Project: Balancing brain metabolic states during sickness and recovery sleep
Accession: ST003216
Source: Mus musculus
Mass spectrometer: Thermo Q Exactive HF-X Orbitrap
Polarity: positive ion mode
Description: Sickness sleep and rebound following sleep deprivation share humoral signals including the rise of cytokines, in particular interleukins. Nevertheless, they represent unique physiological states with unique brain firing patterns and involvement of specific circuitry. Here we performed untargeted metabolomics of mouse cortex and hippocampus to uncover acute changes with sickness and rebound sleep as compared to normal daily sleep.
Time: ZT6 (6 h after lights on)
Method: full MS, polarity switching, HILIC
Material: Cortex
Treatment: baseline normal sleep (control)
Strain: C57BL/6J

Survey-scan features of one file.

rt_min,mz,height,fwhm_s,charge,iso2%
10.89,572.8146,3.3e5,17,-,-
10.89,194.7858,3.0e5,19,-,-
10.89,125.0960,3.0e5,61,-,-
10.91,195.0010,4.5e6,17,-,-
10.91,352.8837,2.0e6,16,-,-
10.91,552.8563,1.7e6,19,-,-
10.91,177.6575,6.7e5,11,-,-
10.91,727.8328,4.3e5,12,-,-
10.91,165.1133,3.5e5,13,-,-
10.91,748.7785,3.2e5,9,-,-
10.93,176.9638,2.4e6,6,-,-
10.93,352.9856,2.4e6,11,-,-
10.93,376.8926,2.4e6,23,-,-
10.93,352.9448,2.2e6,21,-,-
10.93,176.9571,1.6e6,7,-,-
10.93,238.0376,8.8e5,8,-,-
10.93,314.9436,6.8e5,12,-,-
10.93,176.2886,6.5e5,11,-,-
10.93,352.9583,6.3e5,8,-,-
10.93,621.3179,6.1e5,10,-,-
10.93,194.0113,5.9e5,18,-,-
10.93,728.8203,5.5e5,13,-,-
10.93,352.9025,3.4e5,12,-,-
10.95,95.9966,1.7e6,8,-,-
10.95,613.1583,1.2e6,9,1,-
10.95,709.9328,8.1e5,18,-,-
10.95,176.9859,8.1e5,16,-,-
10.95,393.9195,7.8e5,22,-,-
10.95,177.0063,6.9e5,11,-,-
10.95,710.0765,5.5e5,9,-,-
10.95,158.9566,4.1e5,13,-,-
10.95,327.2524,3.5e5,52,-,-
10.95,251.0464,3.3e5,17,-,-
10.97,176.9990,4.8e5,17,-,-
10.97,195.0876,4.3e5,26,-,-
10.97,410.9455,4.0e5,21,-,-
10.97,213.0933,3.8e5,14,-,-
10.97,258.9780,2.9e5,17,-,-
10.98,176.9651,3.1e6,19,-,-
10.98,194.0082,5.3e5,17,-,-
10.98,621.1919,5.3e5,25,-,-
10.98,308.0806,4.9e5,8,-,-
11.00,176.9924,1.1e6,7,-,-
11.00,710.2194,5.7e5,18,-,-
11.00,621.8187,4.1e5,14,-,-
11.02,338.3412,6.0e5,111,-,-
11.02,164.0668,3.6e5,4,-,-
11.04,118.0861,5.9e6,10,-,-
11.04,193.9935,2.2e6,4,-,-
11.04,126.1025,1.2e6,14,-,-
11.04,176.9835,1.0e6,17,-,-
11.04,101.0597,6.0e5,27,-,-
11.04,309.0940,4.3e5,42,-,-
11.04,212.0885,4.1e5,7,-,-
11.04,73.0647,4.0e5,98,-,-
11.04,144.0655,3.0e5,25,-,-
11.06,176.9756,4.6e6,13,-,-
11.06,260.1965,3.0e6,11,1,-
11.06,171.1491,3.5e5,13,-,-
11.06,659.5918,3.4e5,10,-,-
11.08,263.0870,1.2e6,9,-,-
11.08,245.0765,4.7e5,7,-,-
11.08,90.0913,4.4e5,95,-,-
11.08,249.0714,4.3e5,9,-,-
11.08,220.1819,4.0e5,11,-,-
11.08,109.0760,3.3e5,16,-,-
11.10,104.1069,3.3e6,3,-,-
11.10,176.9784,1.4e6,14,-,-
11.10,194.0061,5.8e5,10,-,-
11.11,176.9904,3.6e6,18,-,-
11.13,98.9841,3.9e6,6,-,-
11.13,176.9774,2.3e6,19,-,-
11.13,488.3939,3.8e5,22,-,-
11.15,709.9335,7.4e5,4,-,-
11.15,621.5678,5.8e5,10,-,-
11.15,176.9807,4.4e5,8,-,-
11.19,118.0861,6.2e6,7,-,-
11.19,114.0661,3.3e6,10,1,-
11.19,205.1545,1.5e6,10,-,-
11.21,176.9534,2.4e6,14,-,-
11.21,188.1154,1.5e6,8,2,-
11.21,104.1045,8.1e5,3,-,-
11.21,659.7462,5.4e5,4,-,-
11.21,212.0888,5.0e5,17,-,-
11.23,74.0963,6.8e5,52,-,-
11.23,105.1035,3.4e5,6,-,-
11.23,126.0549,3.3e5,19,-,-
11.23,375.2233,3.2e5,7,-,-
11.24,709.7895,5.6e5,17,-,-
11.24,122.0963,2.9e5,20,-,-
11.26,176.9671,2.0e6,25,-,-
11.28,148.0967,4.5e5,150,-,-
11.28,714.4751,4.2e5,11,-,-
11.28,259.0210,3.2e5,9,-,-
11.30,444.0307,1.7e6,9,1,-
11.30,95.9965,7.5e5,10,-,-
11.30,104.4164,2.9e5,11,-,-
11.32,176.9906,2.5e6,8,-,-
11.32,619.9945,3.8e5,9,-,-
11.34,714.8091,5.2e5,15,-,-
11.34,212.1004,4.7e5,22,-,-
11.34,779.6986,3.7e5,16,-,-
11.34,352.9521,3.5e5,6,-,-
11.34,213.0943,3.0e5,27,-,-
11.36,104.0984,2.6e6,7,-,-
11.36,104.1091,2.4e6,10,-,-
11.36,176.9892,2.0e6,7,-,-
11.36,354.9140,3.7e5,18,-,-
11.37,714.7247,6.3e5,19,-,-
11.37,714.8919,5.7e5,7,-,-
11.37,104.1105,4.0e5,12,-,-
11.37,710.3632,3.4e5,15,-,-
11.39,193.9925,8.5e5,32,-,-
11.39,193.9934,8.0e5,8,-,-
11.39,352.9218,7.5e5,10,-,-
11.39,659.6688,6.3e5,12,-,-
11.39,212.0890,4.3e5,8,-,-
11.41,194.0030,1.0e6,36,-,-
11.41,139.0026,8.4e5,9,-,-
11.41,714.6404,8.3e5,15,-,-
11.41,352.9477,7.6e5,54,-,-
11.41,265.1115,6.1e5,16,-,-
11.41,212.1009,4.9e5,159,-,-
11.41,111.0076,3.6e5,6,-,-
11.41,157.0132,3.1e5,6,-,-
11.43,104.0706,5.7e6,16,-,-
11.43,129.0182,1.1e6,8,-,-
11.43,195.9769,6.5e5,25,-,-
11.43,147.0287,5.9e5,9,-,-
11.43,714.5579,5.0e5,18,-,-
11.43,193.0343,4.0e5,8,-,-
11.43,659.9003,3.4e5,12,-,-
11.45,98.9841,2.4e6,4,-,-
11.49,132.1018,2.5e6,68,-,-
11.50,259.9662,5.1e5,152,-,-
11.50,709.9327,4.9e5,10,-,-
11.52,176.9536,1.4e6,7,-,-
11.52,95.9965,5.2e5,13,-,-
11.52,406.1449,4.0e5,7,-,-
11.52,127.0389,3.0e5,11,-,-
11.54,322.9923,5.9e6,9,1,-
11.54,98.9841,2.4e6,16,-,-
11.54,176.9669,1.5e6,17,-,-
11.54,516.9667,9.6e5,10,-,-
11.54,614.7717,4.6e5,9,1,36
11.54,709.7895,4.5e5,7,-,-
11.54,692.9305,4.4e5,9,-,-
11.54,414.8618,4.2e5,38,-,-
11.54,212.0902,3.9e5,8,-,-
11.56,341.0029,2.3e6,9,1,-
11.56,176.9511,1.8e6,6,-,-
11.56,224.0762,4.0e5,8,-,-
11.56,258.1098,3.7e5,15,-,-
11.58,779.6982,3.5e5,4,-,-
11.60,176.9912,1.5e6,4,-,-
11.60,333.9401,7.6e5,10,-,-
11.60,219.0009,4.2e5,61,-,-
11.60,119.0896,4.0e5,290,-,-
11.60,212.0713,3.4e5,18,-,-
11.62,316.9137,6.3e5,9,-,-
11.62,212.1206,4.5e5,77,-,-
11.62,306.0751,3.8e5,9,-,-
11.62,492.8770,3.8e5,8,-,-
11.65,135.1015,2.9e6,13,-,-
11.65,176.9668,1.8e6,22,-,-
11.67,176.9520,2.0e6,20,-,-
11.67,175.1441,1.5e6,11,-,-
11.67,212.0698,4.4e5,67,-,-
11.67,114.0549,3.5e5,266,-,-
11.69,194.0844,4.1e6,47,-,-
11.69,194.0207,5.5e5,4,-,-
11.73,464.0808,6.2e6,8,1,3
11.73,122.0811,2.6e6,12,-,-
11.73,176.9903,1.7e6,8,-,-
11.73,134.1174,3.3e5,17,-,-
11.75,352.9869,4.7e5,6,-,-
11.75,424.1012,4.0e5,9,-,-
11.77,104.0705,5.7e6,9,-,-
11.77,176.9840,3.1e5,16,-,-
11.78,176.9884,8.3e5,8,-,-
11.80,114.0661,3.7e6,17,-,-
11.80,275.9430,7.3e5,18,-,-
11.80,352.8829,3.7e5,10,-,-
11.82,321.9123,9.1e5,20,1,18
11.82,258.9166,4.1e5,21,-,-
11.84,98.9841,2.2e6,8,-,-
11.84,176.9525,1.4e6,4,-,-
11.84,352.9224,6.6e5,32,-,-
11.84,434.8802,3.8e5,19,-,-
11.84,95.9965,3.5e5,11,-,-
11.86,456.8496,3.4e5,18,-,-
11.88,104.0705,5.7e6,7,1,-
11.88,114.0662,3.8e6,4,-,-
11.88,135.1015,3.0e6,17,-,-
11.88,203.1501,2.8e6,11,1,-
11.88,176.9903,1.5e6,10,-,-
11.88,194.0196,5.7e5,11,-,-
11.88,212.1200,3.9e5,11,-,-
11.90,128.1069,2.5e6,31,-,-
11.90,406.1450,6.8e5,9,-,-
